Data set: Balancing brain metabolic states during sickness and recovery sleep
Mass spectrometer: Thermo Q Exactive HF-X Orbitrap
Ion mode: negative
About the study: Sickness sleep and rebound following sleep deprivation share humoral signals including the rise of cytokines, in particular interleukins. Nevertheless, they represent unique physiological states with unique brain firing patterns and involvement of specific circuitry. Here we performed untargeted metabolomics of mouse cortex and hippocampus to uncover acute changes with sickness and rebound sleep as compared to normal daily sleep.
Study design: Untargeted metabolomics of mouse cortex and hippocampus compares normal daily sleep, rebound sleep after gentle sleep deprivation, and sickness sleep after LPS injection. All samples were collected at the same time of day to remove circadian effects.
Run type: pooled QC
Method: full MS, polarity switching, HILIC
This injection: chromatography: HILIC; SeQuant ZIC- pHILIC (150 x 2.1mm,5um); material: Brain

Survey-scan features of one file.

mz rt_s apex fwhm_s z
157.1233 1258 4.4e6 36 -
121.0294 1258 4.2e6 18 -
93.0345 1258 4.0e6 20 -
112.9855 1258 8.4e5 80 -
138.0196 1260 3.5e6 13 -
87.0451 1260 3.4e6 8 -
143.1076 1260 3.2e6 13 -
129.0920 1262 2.5e6 13 -
151.0399 1264 6.9e5 53 -
101.0243 1265 5.4e5 139 -
106.0410 1268 2.5e6 9 1
109.0406 1269 7.9e5 24 1
83.0251 1269 7.4e5 26 -
132.0566 1269 3.4e5 13 -
136.0515 1269 3.0e5 13 -
138.0195 1275 3.4e6 8 -
85.0295 1276 7.2e5 39 -
107.0362 1276 5.6e5 13 -
82.0410 1276 3.1e5 5 -
93.0345 1278 3.8e6 13 -
255.2329 1278 3.1e6 41 -
101.0607 1279 4.3e6 13 -
87.0451 1279 3.6e6 26 -
143.1076 1279 3.3e6 18 -
129.0920 1279 2.4e6 18 -
121.0294 1280 4.1e6 13 -
138.0196 1280 3.5e6 10 -
283.2642 1280 2.1e6 41 -
84.0091 1280 1.1e6 74 -
166.9936 1280 1.1e6 6 -
89.0244 1283 1.2e6 53 -
101.0607 1285 4.1e6 6 -
166.9936 1286 1.0e6 5 -
283.2641 1290 2.1e6 5 -
101.0607 1291 4.3e6 7 -
87.0451 1291 3.5e6 7 -
138.0195 1291 3.4e6 5 -
129.0920 1291 2.4e6 5 -
121.0294 1293 4.2e6 11 -
93.0345 1293 3.7e6 9 -
143.1076 1293 3.2e6 11 -
96.9696 1293 1.3e6 64 -
115.0400 1293 9.8e5 96 -
174.0407 1294 1.7e6 32 -
171.1390 1296 1.6e6 203 -
101.0607 1298 4.3e6 5 -
166.0542 1298 3.7e6 153 -
87.0451 1298 3.6e6 11 -
255.2330 1298 3.1e6 11 -
129.0920 1298 2.4e6 6 -
283.2641 1298 2.1e6 116 -
105.0556 1298 5.4e5 82 -
112.9856 1299 8.4e5 25 -
151.0400 1299 6.8e5 34 -
106.0410 1301 3.4e6 6 -
255.2329 1301 3.2e6 5 -
83.0251 1301 8.2e5 11 -
129.0920 1302 2.5e6 5 -
121.0294 1304 4.0e6 7 -
106.0410 1306 4.5e6 6 -
109.0406 1306 1.7e6 9 -
107.0363 1306 1.6e6 5 -
132.0566 1306 8.6e5 6 -
91.0301 1306 7.4e5 9 -
163.0625 1306 6.9e5 5 -
134.0359 1306 6.3e5 5 -
136.0515 1306 6.1e5 5 -
148.0516 1306 6.0e5 5 -
121.0519 1306 5.9e5 5 -
131.0362 1306 5.8e5 5 -
133.0519 1306 5.1e5 5 -
122.0359 1306 5.0e5 5 -
145.0519 1306 4.8e5 5 -
120.0566 1306 4.2e5 10 -
175.0625 1306 4.0e5 13 -
147.0676 1306 3.7e5 5 -
118.0410 1306 3.4e5 5 -
150.0672 1306 3.2e5 10 -
130.0409 1306 3.0e5 6 -
101.0608 1309 4.3e6 9 -
93.0345 1309 3.7e6 21 -
138.0196 1309 3.4e6 21 -
89.0244 1310 1.3e6 29 -
157.1233 1311 4.1e6 17 -
83.0251 1313 8.5e5 16 -
107.0364 1314 4.3e6 3 -
109.0407 1314 3.3e6 5 1
132.0567 1314 2.3e6 3 -
163.0625 1314 1.7e6 5 -
121.0520 1314 1.5e6 3 -
148.0517 1314 1.5e6 3 -
131.0363 1314 1.5e6 7 -
145.0520 1314 1.4e6 6 -
134.0360 1314 1.4e6 3 -
91.0302 1314 1.3e6 5 -
136.0516 1314 1.2e6 5 -
133.0520 1314 1.2e6 3 -
122.0360 1314 1.2e6 3 -
120.0567 1314 1.1e6 5 -
124.0516 1314 1.0e6 5 -
147.0677 1314 9.8e5 3 -
118.0411 1314 9.0e5 6 -
175.0625 1314 8.7e5 6 -
92.0255 1314 8.6e5 5 -
150.0673 1314 8.4e5 3 -
130.0410 1314 8.1e5 6 -
177.0782 1314 7.5e5 7 -
159.0677 1314 7.2e5 7 -
110.0360 1314 7.0e5 5 -
149.0469 1314 6.9e5 6 -
135.0676 1314 6.7e5 7 -
105.0458 1314 6.3e5 5 -
186.0786 1314 5.5e5 5 -
162.0673 1314 5.3e5 6 -
82.0411 1314 5.3e5 5 -
138.0673 1314 5.1e5 6 -
133.0407 1314 4.7e5 8 -
189.0783 1314 4.6e5 7 -
108.0204 1314 4.5e5 6 -
108.0567 1314 4.2e5 6 -
125.0356 1314 4.1e5 5 -
121.0407 1314 4.1e5 6 -
173.0831 1314 4.0e5 5 -
146.0724 1314 3.9e5 6 -
95.0251 1314 3.8e5 5 -
137.0357 1314 3.7e5 6 -
164.0467 1314 3.6e5 8 -
198.0786 1314 3.6e5 5 -
173.0466 1314 3.5e5 5 -
166.0621 1314 3.4e5 8 -
144.0567 1314 3.4e5 6 -
146.0360 1314 3.3e5 6 -
161.0833 1314 3.2e5 6 -
190.0735 1314 3.0e5 7 -
152.0465 1314 2.9e5 6 -
101.0607 1316 4.1e6 9 -
121.0294 1316 4.0e6 8 -
93.0345 1316 3.7e6 11 -
143.1077 1316 3.1e6 13 -
129.0921 1316 2.4e6 16 -
73.0295 1316 2.2e6 17 -
93.0345 1317 3.5e6 3 -
138.0196 1324 3.4e6 11 -
128.0352 1324 1.5e6 20 -
157.1233 1325 4.2e6 43 -
93.0345 1325 3.8e6 8 -
143.1076 1325 3.1e6 11 -
166.9936 1325 1.1e6 46 -
75.0087 1325 3.8e5 301 -
73.0294 1326 2.2e6 43 -
84.0090 1326 9.8e5 16 -
101.0608 1331 4.4e6 8 -
93.0346 1331 3.7e6 8 -
112.9855 1331 7.8e5 24 -
138.0195 1333 3.4e6 6 -
107.0362 1333 3.2e5 6 -
101.0607 1334 4.4e6 14 -
121.0294 1334 4.2e6 7 -
143.1076 1334 3.1e6 6 -
129.0920 1334 2.5e6 17 -
93.0345 1335 3.7e6 8 -
85.0295 1335 8.4e5 31 -
105.0556 1335 5.7e5 211 -
129.0556 1340 5.0e5 117 -
89.0244 1341 1.5e6 40 -
121.0294 1342 4.1e6 10 -
87.0451 1342 3.4e6 13 -
128.0352 1342 1.5e6 26 -
138.0196 1344 3.4e6 5 -
84.0090 1344 9.6e5 6 -
101.0607 1345 4.2e6 5 -
107.0362 1349 6.7e5 5 -
83.0250 1349 6.5e5 24 -
132.0566 1349 4.0e5 5 -
136.0515 1349 3.4e5 5 -
82.0410 1349 3.3e5 9 -
121.0518 1349 3.2e5 5 -
148.0515 1349 3.0e5 8 -
101.0607 1350 4.5e6 8 -
93.0345 1350 3.9e6 13 -
87.0451 1350 3.5e6 16 -
84.0090 1350 1.1e6 5 -
115.0400 1350 9.7e5 105 -
85.0294 1350 7.8e5 14 -
101.0607 1354 4.3e6 6 -
84.0090 1354 1.0e6 8 -
151.0399 1354 6.8e5 34 -
138.0195 1355 3.5e6 13 -
143.1076 1355 3.2e6 13 -
106.0409 1357 2.7e6 13 -
101.0607 1358 4.2e6 5 -
166.9935 1358 1.2e6 8 -
91.0220 1360 4.5e6 6 -
138.0195 1361 3.4e6 5 -
93.0345 1362 3.7e6 5 -
93.0345 1364 3.7e6 8 -
112.9855 1364 7.2e5 8 -
101.0607 1365 4.3e6 9 -
143.1076 1365 3.2e6 13 -
129.0920 1365 2.5e6 25 -
